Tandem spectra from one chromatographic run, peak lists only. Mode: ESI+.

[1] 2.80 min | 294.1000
132.1191	17
133.0980	10
160.1000	100
161.0834	76
247.1294	6
248.1388	12

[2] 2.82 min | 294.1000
132.0720	16
133.0661	8
160.0760	100
161.0443	54
247.1164	7
248.1073	7

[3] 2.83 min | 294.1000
132.0919	18
133.0871	8
160.0894	100
161.0696	61
247.1202	7
248.1427	9

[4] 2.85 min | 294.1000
132.0819	18
133.0928	9
160.0346	100
161.0448	75
247.0999	7
248.0883	12

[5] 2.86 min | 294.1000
132.0779	16
133.0714	8
160.0561	100
161.0380	56
247.1340	8
248.1381	9

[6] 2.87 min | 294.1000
132.1422	18
133.1237	9
160.1204	100
161.0896	78
247.1909	6
248.1681	11

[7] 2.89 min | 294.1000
132.1208	17
133.1234	10
160.1149	100
161.0930	77
247.1488	6
248.1512	12

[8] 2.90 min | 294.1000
132.0714	19
133.0584	7
160.0704	100
161.0208	59
247.0869	6
248.1100	10

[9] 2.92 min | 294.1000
132.0644	17
133.0688	7
160.0613	100
161.0424	50
247.1281	8
248.0944	7

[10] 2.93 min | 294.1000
132.1239	18
133.1334	9
160.0951	100
161.0904	74
247.1834	5
248.1594	12

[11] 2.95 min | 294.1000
132.0870	17
133.1111	9
160.0885	100
161.0615	69
247.1311	6
248.1422	10

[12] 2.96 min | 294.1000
132.1149	18
133.1132	8
160.0615	100
161.0826	63
247.1471	7
248.1787	10

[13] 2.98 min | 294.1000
132.1033	18
133.0927	10
160.0922	100
161.0475	71
247.1369	6
248.1604	11

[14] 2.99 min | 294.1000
132.0699	18
133.1055	8
160.0793	100
161.0393	67
247.1536	6
248.1758	10

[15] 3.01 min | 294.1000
132.1121	17
133.1059	8
160.0569	100
161.0583	55
247.1418	8
248.1193	8

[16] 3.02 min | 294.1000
132.1164	18
133.1152	10
160.1146	100
161.0865	75
247.1642	6
248.1863	11

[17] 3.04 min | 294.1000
132.1028	17
133.0989	8
160.0743	100
161.0635	61
247.1440	8
248.1464	9

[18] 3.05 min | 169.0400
126.0814	11
141.0387	100
142.1384	3
151.1062	6
152.0450	39

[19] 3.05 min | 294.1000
132.0639	18
133.0761	9
160.0328	100
161.0413	68
247.1098	6
248.1253	10

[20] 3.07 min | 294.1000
132.1174	18
133.1116	7
160.0970	100
161.0902	55
247.1821	8
248.1798	9

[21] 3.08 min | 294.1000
132.0724	17
133.0802	8
160.0926	100
161.0738	59
247.1569	8
248.1541	8

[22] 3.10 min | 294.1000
132.0760	18
133.0981	7
160.0453	100
161.0397	53
247.1152	7
248.1068	6

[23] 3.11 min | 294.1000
132.0741	17
133.0909	7
160.0863	100
161.0743	49
247.1432	8
248.1573	8

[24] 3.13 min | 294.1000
132.1208	18
133.1307	9
160.0841	100
161.0859	66
247.1967	6
248.1195	11

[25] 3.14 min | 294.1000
132.0968	18
133.0920	10
160.0924	100
161.0785	78
247.1411	6
248.1225	12

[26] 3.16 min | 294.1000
132.1008	18
133.0663	8
160.0619	100
161.0426	69
247.1085	6
248.1201	12

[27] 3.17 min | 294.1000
132.1001	17
133.1030	9
160.1234	100
161.0961	70
247.1383	7
248.1785	11

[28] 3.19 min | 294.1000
132.1126	17
133.1303	7
160.1063	100
161.0895	61
247.1674	6
248.2006	10

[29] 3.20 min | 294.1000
132.0729	17
133.0842	8
160.0993	100
161.0602	67
247.1490	7
248.1385	10

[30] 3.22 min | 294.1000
132.0557	19
133.0907	9
160.0593	100
161.0482	78
247.1122	8
248.1035	11

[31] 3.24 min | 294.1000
132.0811	18
133.0786	8
160.0494	100
161.0340	55
247.1125	7
248.1136	9

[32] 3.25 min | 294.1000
132.1008	18
133.0943	10
160.0676	100
161.0507	78
247.1504	8
248.1371	12

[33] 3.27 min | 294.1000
132.0968	16
133.0991	7
160.0957	100
161.0816	52
247.1381	7
248.1490	7

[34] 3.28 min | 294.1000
132.1190	18
133.0865	6
160.0699	100
161.0692	49
247.1289	8
248.1301	8

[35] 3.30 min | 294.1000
132.0506	18
133.1041	7
160.0452	100
161.0433	57
247.1610	7
248.1092	8

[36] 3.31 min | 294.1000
132.0863	17
133.0915	5
160.0722	100
161.0416	47
247.1071	8
248.1134	7

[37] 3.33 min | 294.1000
132.0697	17
133.1145	7
160.0810	100
161.0522	65
247.1093	6
248.1403	10

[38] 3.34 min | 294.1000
132.1115	18
133.1297	10
160.0921	100
161.0732	75
247.1745	7
248.1679	11

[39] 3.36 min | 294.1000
132.0789	17
133.0739	10
160.0940	100
161.0382	74
247.0991	6
248.1236	12

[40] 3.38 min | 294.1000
132.0848	16
133.1118	7
160.0603	100
161.0582	55
247.1353	7
248.1243	9

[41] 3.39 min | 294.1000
132.0807	17
133.0652	7
160.0819	100
161.0473	53
247.1506	7
248.1400	9

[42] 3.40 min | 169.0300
127.1072	3
141.0763	100
142.1184	3
151.1461	6
152.0750	33

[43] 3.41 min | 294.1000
132.0836	17
133.1045	11
160.0755	100
161.0649	76
247.1603	7
248.1378	11

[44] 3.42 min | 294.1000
132.0886	18
133.1155	8
160.1086	100
161.0763	63
247.1736	8
248.2019	9

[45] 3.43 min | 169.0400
126.0644	10
127.0886	4
141.0355	100
142.0902	4
151.0794	5
151.9995	30

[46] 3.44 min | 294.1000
132.1024	18
133.1131	7
160.0744	100
161.0721	58
247.1577	7
248.1598	10

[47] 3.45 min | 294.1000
132.0920	18
133.1085	8
160.0334	100
161.0494	52
247.1479	8
248.1333	8

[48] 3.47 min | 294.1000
132.0885	17
133.0749	9
160.0522	100
161.0319	74
247.1158	6
248.1089	12

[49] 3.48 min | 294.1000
132.0762	19
133.0902	11
160.0664	100
161.0627	72
247.1103	7
248.1016	13

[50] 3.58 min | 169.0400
109.1293	3
125.0613	3
126.0614	7
127.0169	6
141.0286	100
151.0744	11
152.0263	35

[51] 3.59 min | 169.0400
123.0951	5
125.1256	3
126.0969	8
127.0555	8
141.0591	100
142.0567	4
151.0751	12
152.0404	36

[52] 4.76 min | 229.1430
111.0883	8
129.1028	40
142.1217	15
147.0731	44
193.1162	13
211.1411	100

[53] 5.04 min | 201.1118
101.1167	4
111.1035	30
129.1020	97
147.1113	7
183.1281	100

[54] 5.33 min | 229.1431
111.0954	7
129.1024	37
141.0992	5
142.0994	10
147.0680	44
193.1084	12
211.1564	100

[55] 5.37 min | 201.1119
101.1301	4
111.0788	30
129.1029	99
147.0756	8
183.0950	100

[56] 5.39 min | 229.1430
111.1222	7
129.1011	35
141.1470	4
142.1457	11
147.0830	44
193.1171	14
211.1665	100

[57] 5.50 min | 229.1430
111.1003	8
129.1037	41
141.1456	4
142.1035	10
147.0874	44
193.1382	12
211.1577	100

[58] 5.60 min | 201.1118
111.1232	31
129.0891	99
147.1156	8
165.1761	3
183.0849	100

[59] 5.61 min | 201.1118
101.0951	5
111.0675	31
129.0588	94
147.0590	6
183.0792	100

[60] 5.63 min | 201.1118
101.1155	4
111.0771	28
129.0818	97
147.0658	8
183.0923	100

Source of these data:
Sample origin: Homo sapiens
Mass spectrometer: LTQ Orbitrap Velos (Thermo Scientific)
Run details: material: maternal plasma
Project: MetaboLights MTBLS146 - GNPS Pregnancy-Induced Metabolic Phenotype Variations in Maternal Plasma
